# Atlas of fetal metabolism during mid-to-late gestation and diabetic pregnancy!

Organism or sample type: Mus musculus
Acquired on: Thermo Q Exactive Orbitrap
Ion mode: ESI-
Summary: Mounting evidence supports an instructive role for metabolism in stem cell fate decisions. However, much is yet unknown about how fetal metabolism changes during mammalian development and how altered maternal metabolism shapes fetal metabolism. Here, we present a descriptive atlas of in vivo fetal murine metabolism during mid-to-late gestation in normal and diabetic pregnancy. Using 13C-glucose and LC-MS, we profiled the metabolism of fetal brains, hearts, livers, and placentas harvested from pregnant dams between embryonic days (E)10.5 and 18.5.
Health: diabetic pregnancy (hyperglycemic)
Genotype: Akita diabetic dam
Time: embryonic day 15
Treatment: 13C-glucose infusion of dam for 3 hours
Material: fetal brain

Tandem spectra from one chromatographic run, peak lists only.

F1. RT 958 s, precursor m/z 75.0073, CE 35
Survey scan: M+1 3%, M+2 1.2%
75.007:100 72.992:4 66.404:2 73.028:2 64.429:2 56.188:2

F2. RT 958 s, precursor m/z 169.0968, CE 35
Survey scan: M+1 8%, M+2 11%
169.097:100 125.095:10 94.991:7 71.012:6 102.925:6 67.993:5

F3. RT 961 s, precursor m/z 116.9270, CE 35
116.927:100 99.924:17 60.992:16 73.028:7 72.968:6 74.992:3 59.012:1 90.970:1

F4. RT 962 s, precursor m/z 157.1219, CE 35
90.970:100 157.122:55 74.992:10 78.957:4

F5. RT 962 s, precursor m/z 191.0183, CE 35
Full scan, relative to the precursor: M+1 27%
87.007:100 111.007:82 85.028:25 164.937:15 112.011:8 90.970:7 168.960:7 59.012:7 57.033:6 73.028:6 165.207:6 150.957:6 54.017:6

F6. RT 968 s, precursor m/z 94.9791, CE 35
76.968:100 94.979:64

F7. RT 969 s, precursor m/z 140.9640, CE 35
74.992:100 75.993:7

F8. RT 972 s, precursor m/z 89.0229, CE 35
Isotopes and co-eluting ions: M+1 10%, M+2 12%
89.023:100 71.012:5 59.012:3 73.010:2 70.014:2

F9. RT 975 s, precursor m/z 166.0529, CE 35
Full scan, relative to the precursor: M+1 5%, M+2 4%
166.053:100 79.956:35 68.994:11 122.966:5 140.976:4 80.964:3

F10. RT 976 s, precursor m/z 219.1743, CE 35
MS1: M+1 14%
219.174:100 219.091:1 219.210:1 219.128:1 219.250:1

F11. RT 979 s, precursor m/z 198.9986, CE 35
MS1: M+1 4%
128.995:100 68.994:26 58.992:26 146.986:14 154.958:10 176.941:4

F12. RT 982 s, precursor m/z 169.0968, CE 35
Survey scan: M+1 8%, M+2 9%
169.097:100 125.096:18 150.937:10 142.122:10 71.012:8 114.054:8 77.949:7

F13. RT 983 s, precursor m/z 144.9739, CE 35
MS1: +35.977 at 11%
56.994:100 100.984:21 101.059:14 83.048:13 60.992:12 99.041:8 143.107:5 53.913:5

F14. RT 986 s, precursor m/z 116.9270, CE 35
116.927:100 99.924:16 60.992:15 73.028:8 72.968:6 74.992:4 59.012:1 90.970:1 54.080:1

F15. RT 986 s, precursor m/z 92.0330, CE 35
92.033:100 74.852:9 74.686:9 69.065:8 71.469:8 68.001:8 74.246:7

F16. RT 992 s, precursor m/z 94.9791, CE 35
76.968:100 94.979:64

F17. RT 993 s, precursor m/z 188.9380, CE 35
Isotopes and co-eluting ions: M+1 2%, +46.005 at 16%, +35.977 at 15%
188.938:100 56.994:52 148.960:16 114.963:15 59.984:13 99.041:4

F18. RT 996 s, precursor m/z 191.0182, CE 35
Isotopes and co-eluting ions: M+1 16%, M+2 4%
87.007:100 111.007:86 164.938:21 85.028:21 112.011:14 191.019:13 144.000:11 166.054:10 160.000:10 99.905:9 57.033:7 51.917:6

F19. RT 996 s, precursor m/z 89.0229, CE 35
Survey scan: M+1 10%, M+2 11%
89.023:100 73.010:4 55.036:3

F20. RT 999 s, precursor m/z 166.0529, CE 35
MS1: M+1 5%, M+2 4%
166.053:100 79.956:39 68.994:13 122.966:6 80.964:4 140.976:3 60.992:2

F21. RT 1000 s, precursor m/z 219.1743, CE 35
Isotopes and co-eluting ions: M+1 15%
219.174:100 219.139:2 219.220:1 219.256:1 219.081:1

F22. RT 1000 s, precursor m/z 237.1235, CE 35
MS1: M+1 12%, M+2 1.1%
237.123:100 166.053:21 193.133:14 61.987:4 78.957:3 157.184:2 218.910:2 108.888:2 224.833:2 191.117:2 196.013:2 137.936:2 54.041:2

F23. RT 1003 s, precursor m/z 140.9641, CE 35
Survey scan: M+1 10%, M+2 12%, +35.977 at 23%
74.992:100 75.993:7 56.994:4

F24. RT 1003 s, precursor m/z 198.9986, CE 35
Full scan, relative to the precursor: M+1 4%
128.995:100 68.994:27 58.992:19 146.986:15 154.958:12

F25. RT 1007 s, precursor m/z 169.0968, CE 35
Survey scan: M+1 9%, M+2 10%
169.097:100 71.012:13 94.992:10 125.096:8 114.048:6 66.901:5

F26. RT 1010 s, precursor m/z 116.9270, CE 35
116.927:100 60.992:21 99.924:17 73.028:11 72.968:8 74.992:3 59.012:2 90.970:1 62.011:1

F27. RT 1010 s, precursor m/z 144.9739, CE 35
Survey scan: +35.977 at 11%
56.994:100 100.984:18 101.059:13 99.042:8 60.992:7 83.049:7 119.911:4

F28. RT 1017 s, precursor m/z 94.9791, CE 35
76.968:100 94.979:69

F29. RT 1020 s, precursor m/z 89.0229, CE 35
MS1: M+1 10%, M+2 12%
89.023:100 73.010:4 71.012:3 59.012:2

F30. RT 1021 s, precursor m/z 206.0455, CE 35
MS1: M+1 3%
166.053:100 74.992:14 188.938:10 79.956:6 56.994:6 140.964:6 158.975:4

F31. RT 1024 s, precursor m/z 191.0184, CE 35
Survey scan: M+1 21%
87.007:100 111.007:97 85.028:31 164.938:23 57.033:14 129.018:14 149.889:12 77.092:10

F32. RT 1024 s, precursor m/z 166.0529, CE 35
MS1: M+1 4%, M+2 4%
166.053:100 79.956:33 68.994:12 122.966:7 80.964:3 140.977:3 60.992:2

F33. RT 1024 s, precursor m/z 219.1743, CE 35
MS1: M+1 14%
219.174:100 219.139:1 219.091:1 219.219:1 219.271:1 219.247:1

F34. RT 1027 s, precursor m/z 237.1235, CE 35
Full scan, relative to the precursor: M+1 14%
237.123:100 166.053:16 193.133:14 218.910:4 130.033:2 78.958:2 61.987:2 142.998:2 137.914:2

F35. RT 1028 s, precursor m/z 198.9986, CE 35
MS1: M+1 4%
128.995:100 68.994:25 58.992:21 146.986:14 154.958:13

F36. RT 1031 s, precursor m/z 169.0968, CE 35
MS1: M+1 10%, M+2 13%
169.097:100 125.096:12 150.936:9 130.058:7 95.048:7

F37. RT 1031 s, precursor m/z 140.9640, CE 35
74.992:100 75.993:5 56.994:4

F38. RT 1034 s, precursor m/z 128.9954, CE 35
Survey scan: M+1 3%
128.995:100 58.992:73 68.994:67 85.028:11

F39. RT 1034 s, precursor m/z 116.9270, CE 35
116.927:100 60.992:22 99.924:19 73.028:11 72.968:8 74.992:5 99.007:1

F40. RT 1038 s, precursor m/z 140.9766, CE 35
74.992:100 75.993:8 56.994:4

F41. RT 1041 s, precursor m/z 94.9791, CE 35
76.968:100 94.979:63

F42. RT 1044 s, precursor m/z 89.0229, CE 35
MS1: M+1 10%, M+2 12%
89.023:100 73.010:3 71.012:3 59.012:3

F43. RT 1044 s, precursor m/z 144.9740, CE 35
56.994:100 100.984:20 60.992:13 101.059:10 99.041:6 83.049:6

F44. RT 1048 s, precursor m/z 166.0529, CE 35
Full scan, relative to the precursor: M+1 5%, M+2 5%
166.053:100 79.956:35 68.994:12 122.966:11 140.976:6 60.992:3 80.964:3

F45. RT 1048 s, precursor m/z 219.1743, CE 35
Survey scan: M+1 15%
219.174:100 219.139:1 219.083:1 219.253:1 219.220:1

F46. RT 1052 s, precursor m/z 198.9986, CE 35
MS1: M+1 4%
128.995:100 68.994:25 58.992:21 146.986:15 154.959:6

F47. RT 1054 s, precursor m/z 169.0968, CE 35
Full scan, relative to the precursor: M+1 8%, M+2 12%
169.096:100 125.096:10 142.122:9 71.012:8 88.928:6 66.090:6

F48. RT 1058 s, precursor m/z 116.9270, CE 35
116.927:100 60.992:36 99.924:17 72.968:16 73.028:12 74.992:6 99.007:2 113.880:2 90.969:2

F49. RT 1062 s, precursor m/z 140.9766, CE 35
74.992:100 56.994:10 75.993:6 122.966:5

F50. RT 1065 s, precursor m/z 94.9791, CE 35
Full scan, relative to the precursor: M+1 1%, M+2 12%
76.968:100 94.979:69

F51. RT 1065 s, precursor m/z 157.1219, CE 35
90.970:100 157.122:56 74.992:5

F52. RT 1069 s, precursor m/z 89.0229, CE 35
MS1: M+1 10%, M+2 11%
89.023:100 71.012:3 74.412:3 58.198:2

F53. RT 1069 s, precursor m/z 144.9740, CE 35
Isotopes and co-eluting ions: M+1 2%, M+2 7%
56.994:100 100.984:18 60.992:13 99.041:6 101.059:5

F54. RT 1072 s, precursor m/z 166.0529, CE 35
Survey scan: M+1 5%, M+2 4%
166.053:100 79.956:36 122.966:19 68.994:15 140.977:12 60.992:6 80.964:3 56.994:2

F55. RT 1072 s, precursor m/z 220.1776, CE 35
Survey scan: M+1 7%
220.178:100 194.964:2 198.934:2 78.958:1 197.169:1 115.985:1 70.902:1

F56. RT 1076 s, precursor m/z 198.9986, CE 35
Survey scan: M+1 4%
128.995:100 68.994:28 58.992:21 146.986:15

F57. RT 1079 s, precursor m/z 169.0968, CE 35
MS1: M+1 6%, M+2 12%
169.097:100 125.096:15 71.012:8 69.928:6 167.068:5 93.059:5

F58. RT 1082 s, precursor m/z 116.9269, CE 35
116.927:100 60.992:38 99.924:18 73.028:15 72.968:15 74.992:3 59.012:2

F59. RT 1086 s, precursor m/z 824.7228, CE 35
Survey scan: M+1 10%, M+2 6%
612.792:100 506.828:67 166.053:40 230.765:29 430.985:29 77.883:25

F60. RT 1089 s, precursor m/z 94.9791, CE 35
76.968:100 94.979:60
